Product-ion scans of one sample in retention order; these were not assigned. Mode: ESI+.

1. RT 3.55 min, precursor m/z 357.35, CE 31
strong (>30%): 340.22 348.65

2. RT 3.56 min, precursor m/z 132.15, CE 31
strong (>30%): 86.12

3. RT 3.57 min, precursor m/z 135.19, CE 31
strong (>30%): 89.13
medium (5-30%): 107.04

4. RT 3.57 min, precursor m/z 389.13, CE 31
strong (>30%): 313.23 325.24 371.16
medium (5-30%): 312.37 314.33 324.25 343.19 372.20
weak (<5%): 326.24 342.22

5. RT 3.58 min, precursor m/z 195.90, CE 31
strong (>30%): 163.89
medium (5-30%): 154.18 177.06 178.12
weak (<5%): 133.19 134.11 135.08 137.12 138.19 149.08 150.20 151.10 153.10 167.06 168.09 179.10

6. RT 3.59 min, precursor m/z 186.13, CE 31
strong (>30%): 110.10 167.04 168.07 169.01
medium (5-30%): 111.16 126.16 138.19 139.11 140.13 141.11 149.23 151.11 153.99 157.15 158.12 169.98
weak (<5%): 123.12 125.12 143.12 153.06 155.06 156.53

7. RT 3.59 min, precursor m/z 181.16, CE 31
strong (>30%): 133.18 134.14
medium (5-30%): 132.29 135.10 149.04
weak (<5%): 160.97 162.00 163.16

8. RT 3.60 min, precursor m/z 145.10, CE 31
strong (>30%): 85.12 127.03
medium (5-30%): 86.17 103.15
weak (<5%): 99.13

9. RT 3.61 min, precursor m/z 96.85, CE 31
strong (>30%): 55.12 69.15 79.10 97.20
weak (<5%): 52.86 56.15 64.99

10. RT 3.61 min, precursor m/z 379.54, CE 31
strong (>30%): 362.28 370.61
medium (5-30%): 371.24

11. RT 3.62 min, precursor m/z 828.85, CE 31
strong (>30%): 753.08 781.43 803.19
medium (5-30%): 647.61 707.93 712.28 753.79 779.48 798.69 811.05 812.53
weak (<5%): 466.06 546.55 683.06 695.27 708.68 713.31 782.41 783.35 788.97 796.19 804.13

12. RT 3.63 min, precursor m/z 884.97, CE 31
strong (>30%): 792.91 794.97 828.17 841.31
medium (5-30%): 741.22 748.97 757.59 774.13 793.95 795.95 796.94 809.23 827.26 839.87 840.69 858.13 859.60 860.58 861.66
weak (<5%): 807.53 846.88 857.35

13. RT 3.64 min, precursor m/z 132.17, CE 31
strong (>30%): 86.14

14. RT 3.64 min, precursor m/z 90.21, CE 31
strong (>30%): 72.05
medium (5-30%): 61.49 62.21 73.03

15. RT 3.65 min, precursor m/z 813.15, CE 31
strong (>30%): 780.49 786.77 790.13 790.83 795.12 797.33 799.04 800.27 801.05 802.29 803.05
medium (5-30%): 764.17 775.13 777.23 779.12 782.53 783.70 784.69 785.80 792.08 793.03 793.98

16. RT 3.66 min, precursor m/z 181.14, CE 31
strong (>30%): 133.16 134.15
medium (5-30%): 135.11 148.98
weak (<5%): 132.31 161.98 163.09

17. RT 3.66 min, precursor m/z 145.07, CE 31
strong (>30%): 85.10 127.05
medium (5-30%): 86.06
weak (<5%): 99.07 103.08

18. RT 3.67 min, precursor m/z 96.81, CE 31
strong (>30%): 55.15 69.17 79.08
weak (<5%): 68.26 70.37 81.78

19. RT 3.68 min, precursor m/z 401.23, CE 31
strong (>30%): 384.22 392.67
weak (<5%): 251.62 273.71 295.72 393.30

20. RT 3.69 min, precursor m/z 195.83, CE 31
strong (>30%): 164.00
medium (5-30%): 154.08 163.31 177.08 178.05
weak (<5%): 89.10 133.26 134.21 135.10 137.08 138.15 149.12 150.17 151.07 167.16 179.15

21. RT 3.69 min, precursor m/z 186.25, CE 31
strong (>30%): 110.06 167.13 168.27 169.09
medium (5-30%): 111.17 123.21 126.16 139.16 140.12 141.12 142.14 143.06 151.26 154.03 157.09 158.14 170.12
weak (<5%): 85.18 125.13 144.07 153.09 159.10

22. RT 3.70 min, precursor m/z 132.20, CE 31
strong (>30%): 86.14

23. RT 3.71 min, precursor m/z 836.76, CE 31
strong (>30%): 790.21
weak (<5%): 791.30 811.82

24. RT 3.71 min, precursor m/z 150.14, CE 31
strong (>30%): 107.17 123.18 131.10 132.09 133.14
medium (5-30%): 121.04 122.17 130.21 150.17
weak (<5%): 104.17 108.14

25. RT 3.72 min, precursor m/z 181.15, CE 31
strong (>30%): 133.15 134.13
medium (5-30%): 135.13 148.96
weak (<5%): 132.09 160.89 161.99 163.06

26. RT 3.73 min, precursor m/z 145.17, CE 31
strong (>30%): 85.11 127.03
medium (5-30%): 86.07 103.07
weak (<5%): 99.06

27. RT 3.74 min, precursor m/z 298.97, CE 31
strong (>30%): 150.23

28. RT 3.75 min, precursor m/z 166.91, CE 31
strong (>30%): 120.10 134.96
medium (5-30%): 121.14 123.20 138.09 139.09 149.04 150.12
weak (<5%): 107.14 109.12 125.16 134.13 148.04

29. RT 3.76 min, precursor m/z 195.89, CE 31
strong (>30%): 163.96 178.01 179.08
medium (5-30%): 137.08 149.04 151.18 154.17 161.15 163.22 167.15 177.08
weak (<5%): 89.02 133.13 134.11 135.19 136.09 138.16 150.08 168.15

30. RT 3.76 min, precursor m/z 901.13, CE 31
strong (>30%): 726.71 860.01 863.30 863.98
medium (5-30%): 592.80 649.59 691.44 700.18 717.68 718.44 727.59 783.75 791.93 792.67 821.74 839.40 848.64 867.01 869.78 882.76 885.63 886.53

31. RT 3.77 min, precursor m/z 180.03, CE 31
strong (>30%): 133.10 134.11 163.20
medium (5-30%): 132.14 135.14 161.07 162.57
weak (<5%): 121.00 152.18

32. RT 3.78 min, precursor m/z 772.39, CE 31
strong (>30%): 596.39 719.86
medium (5-30%): 535.71 544.28 584.37 593.06 641.18 649.58 691.28 700.24 716.80 718.88 721.48 726.54 735.78 738.82 740.70 741.86 743.31 745.81
weak (<5%): 671.48 717.50

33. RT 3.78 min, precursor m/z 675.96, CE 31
strong (>30%): 544.43 599.62
medium (5-30%): 433.32 484.78 528.36 535.55 536.42 584.15 591.62 592.74 593.65 603.68 614.94 617.21 618.51 633.31 637.24 649.35 650.28 652.39 656.30 657.48

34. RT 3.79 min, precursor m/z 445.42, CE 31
strong (>30%): 428.28 436.67
medium (5-30%): 251.56 273.51 295.58
weak (<5%): 229.58 243.21 317.46 339.41 392.75 414.92 437.32

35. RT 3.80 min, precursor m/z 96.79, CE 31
strong (>30%): 69.15
medium (5-30%): 55.23 79.24
weak (<5%): 68.07

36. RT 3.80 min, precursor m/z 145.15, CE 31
strong (>30%): 85.13 127.05
medium (5-30%): 86.12
weak (<5%): 99.15 103.17

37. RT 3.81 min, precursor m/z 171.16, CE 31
strong (>30%): 89.06
medium (5-30%): 72.09
weak (<5%): 153.12

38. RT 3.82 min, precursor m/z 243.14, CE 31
strong (>30%): 172.13 198.10 200.11
medium (5-30%): 173.11 199.29 201.08 216.09 225.27 226.04 243.06
weak (<5%): 227.09

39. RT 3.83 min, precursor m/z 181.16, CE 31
strong (>30%): 133.16 134.13
medium (5-30%): 135.17 148.98
weak (<5%): 132.10 160.92 162.05 163.08

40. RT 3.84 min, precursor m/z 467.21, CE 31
strong (>30%): 450.25
medium (5-30%): 229.49 251.77 273.48 295.48 317.71 414.70 436.86 458.69
weak (<5%): 177.08 207.59 221.14 265.03

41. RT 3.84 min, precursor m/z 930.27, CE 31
strong (>30%): 374.17 473.13 560.16 864.52 868.93 911.59 912.21
medium (5-30%): 356.10 375.19 443.13 445.16 455.32 474.14 542.18 561.30 790.06 811.80 832.45 855.33 896.23 913.00 916.92

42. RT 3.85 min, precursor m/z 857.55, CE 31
strong (>30%): 682.91 817.56
medium (5-30%): 700.18 710.16 828.97 831.38 838.82
weak (<5%): 640.28 688.42 711.47 726.24 790.16 812.18 815.09 818.92 832.31 834.76 839.75 842.08 842.90 844.87 845.72

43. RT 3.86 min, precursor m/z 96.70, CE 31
strong (>30%): 69.04 79.15
medium (5-30%): 55.21 70.20

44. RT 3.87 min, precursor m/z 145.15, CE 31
strong (>30%): 85.11 127.04
medium (5-30%): 86.08
weak (<5%): 99.07 103.11

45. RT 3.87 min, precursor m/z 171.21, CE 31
strong (>30%): 89.14
medium (5-30%): 72.20 125.09 153.10
weak (<5%): 124.11 135.07 143.12 152.03 154.21

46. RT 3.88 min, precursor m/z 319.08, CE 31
strong (>30%): 272.20 300.16
medium (5-30%): 167.14 261.14 271.54 273.25 286.17 301.18
weak (<5%): 141.14 168.14 199.15 248.24 259.31 274.14 275.19 276.43 277.18 287.23 289.55 290.36 291.23 302.26

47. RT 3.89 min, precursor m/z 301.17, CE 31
strong (>30%): 133.13 134.12
medium (5-30%): 271.22
weak (<5%): 270.25

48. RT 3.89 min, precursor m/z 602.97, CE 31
strong (>30%): 301.11 302.07 303.07
medium (5-30%): 272.33 434.23 451.11 487.95 517.80 557.23 568.21 571.25 573.45 575.43 582.80 583.88 584.62 585.25 589.95
weak (<5%): 482.64 556.36 572.19 574.42

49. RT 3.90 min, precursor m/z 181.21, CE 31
strong (>30%): 133.15 134.15
medium (5-30%): 135.12 148.96
weak (<5%): 132.34 136.13 162.01 163.01

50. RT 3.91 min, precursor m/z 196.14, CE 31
strong (>30%): 150.10
medium (5-30%): 149.36 163.18 163.98

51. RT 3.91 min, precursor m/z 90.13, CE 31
strong (>30%): 72.05
medium (5-30%): 61.26 62.14 73.15
weak (<5%): 57.20 58.17

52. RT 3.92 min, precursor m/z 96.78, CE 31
strong (>30%): 69.16 79.13
medium (5-30%): 55.16 67.19 68.06 80.11

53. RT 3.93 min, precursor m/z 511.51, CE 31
strong (>30%): 494.30
medium (5-30%): 207.65 221.08 229.53 251.64 273.48 295.45 317.66 458.87 480.73 502.63
weak (<5%): 177.05 242.96 265.05 309.00 339.47 353.17 361.38 405.38 449.65 450.45 472.48

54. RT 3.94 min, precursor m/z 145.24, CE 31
strong (>30%): 85.11 127.06
medium (5-30%): 86.17
weak (<5%): 99.15 103.18

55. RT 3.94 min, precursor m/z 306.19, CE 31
strong (>30%): 288.14
medium (5-30%): 228.13 260.08 289.13
weak (<5%): 146.14 201.18 242.13 270.24

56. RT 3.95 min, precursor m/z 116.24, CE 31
strong (>30%): 70.10
medium (5-30%): 84.06

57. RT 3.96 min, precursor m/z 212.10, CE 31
strong (>30%): 149.08 193.12 194.05 195.03
medium (5-30%): 141.16 150.04 151.29 152.16 153.12 165.17 166.10 167.06 169.15 170.17 175.08 177.17 179.12 180.06 181.08 183.14 184.07 185.08

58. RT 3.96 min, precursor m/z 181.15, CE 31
strong (>30%): 133.15 134.13
medium (5-30%): 132.30 135.12 148.98
weak (<5%): 136.09 160.89 162.02 163.06

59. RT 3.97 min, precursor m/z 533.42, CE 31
strong (>30%): 516.29
medium (5-30%): 177.09 207.53 221.07 229.62 243.05 251.69 265.00 273.53 295.48 317.70 339.45 480.67 502.84 524.67
weak (<5%): 199.16 309.00 353.18 427.33 471.65 472.29 494.28

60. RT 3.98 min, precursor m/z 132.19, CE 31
strong (>30%): 86.10
weak (<5%): 114.05

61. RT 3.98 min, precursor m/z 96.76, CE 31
strong (>30%): 55.18 69.08
medium (5-30%): 79.13
weak (<5%): 55.99 67.22

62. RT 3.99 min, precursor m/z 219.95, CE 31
strong (>30%): 202.15 203.11
medium (5-30%): 126.06 201.24
weak (<5%): 90.18 173.09 174.08 175.11 176.15 177.10 178.17 187.07 188.06 191.21 192.22

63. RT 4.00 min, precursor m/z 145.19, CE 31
strong (>30%): 85.11 127.04
medium (5-30%): 86.15 103.09
weak (<5%): 99.17

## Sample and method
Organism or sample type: Rattus norvegicus
Acquired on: Thermo Q Exactive Orbitrap
Sample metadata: material: brain tissue; method: positive mode, reversed phase C18-PFP; chromatography: Reversed phase; ACE Excel 2 C18-PFP (100 x 2.1mm, 2um)
Study: Cocaine administration and withdrawal
